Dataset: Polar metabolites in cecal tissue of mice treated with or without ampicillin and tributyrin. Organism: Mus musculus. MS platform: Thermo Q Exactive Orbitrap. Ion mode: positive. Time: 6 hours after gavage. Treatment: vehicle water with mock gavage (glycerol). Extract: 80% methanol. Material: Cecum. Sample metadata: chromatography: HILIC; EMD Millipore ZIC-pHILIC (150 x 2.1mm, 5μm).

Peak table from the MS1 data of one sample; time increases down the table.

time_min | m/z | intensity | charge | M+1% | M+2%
12.91 | 583.188 | 1.0e5 | - | - | -
12.91 | 550.132 | 6.4e4 | 1 | 24 | -
12.91 | 679.261 | 6.3e4 | - | - | -
12.91 | 533.295 | 6.3e4 | 1 | 25 | -
12.91 | 641.168 | 6.0e4 | - | - | -
12.91 | 599.166 | 4.8e4 | - | - | -
12.91 | 747.766 | 4.7e4 | - | - | -
12.93 | 245.113 | 2.1e5 | - | - | -
12.94 | 469.198 | 7.6e5 | 1 | 19 | -
12.94 | 665.746 | 6.8e5 | 2 | 49 | -
12.94 | 534.186 | 2.9e5 | 2 | 32 | -
12.94 | 445.163 | 2.5e5 | - | - | -
12.94 | 537.697 | 2.1e5 | - | - | -
12.94 | 840.290 | 1.4e5 | 1 | 47 | -
12.94 | 545.182 | 1.3e5 | 1 | 14 | -
12.94 | 764.256 | 1.2e5 | 1 | 35 | -
12.94 | 658.741 | 1.1e5 | 2 | 66 | -
12.94 | 631.742 | 1.1e5 | 2 | 56 | -
12.94 | 451.187 | 9.6e4 | - | - | -
12.94 | 440.061 | 9.1e4 | 1 | 21 | -
12.94 | 530.190 | 6.9e4 | - | - | -
12.94 | 642.739 | 5.2e4 | 2 | 67 | -
12.96 | 58.065 | 6.9e5 | - | - | -
12.96 | 86.096 | 6.1e5 | - | - | -
12.96 | 58.064 | 4.8e5 | - | - | -
12.96 | 71.073 | 3.5e5 | - | - | -
12.96 | 305.084 | 2.8e5 | - | - | -
12.96 | 59.073 | 2.6e5 | - | - | -
12.96 | 271.165 | 2.3e5 | - | - | -
12.97 | 783.299 | 7.3e5 | 2 | 73 | -
12.97 | 673.732 | 3.7e5 | 2 | 44 | -
12.97 | 802.284 | 3.7e5 | 1 | 34 | -
12.97 | 794.798 | 1.9e5 | - | - | -
12.97 | 593.190 | 1.8e5 | 1 | 33 | -
12.97 | 802.785 | 1.7e5 | 2 | 72 | -
12.97 | 619.187 | 1.6e5 | 1 | 23 | -
12.97 | 627.172 | 1.6e5 | 1 | 30 | -
12.97 | 541.208 | 1.3e5 | 1 | 21 | -
12.97 | 626.176 | 8.8e4 | - | - | -
12.97 | 681.720 | 7.6e4 | 2 | 43 | -
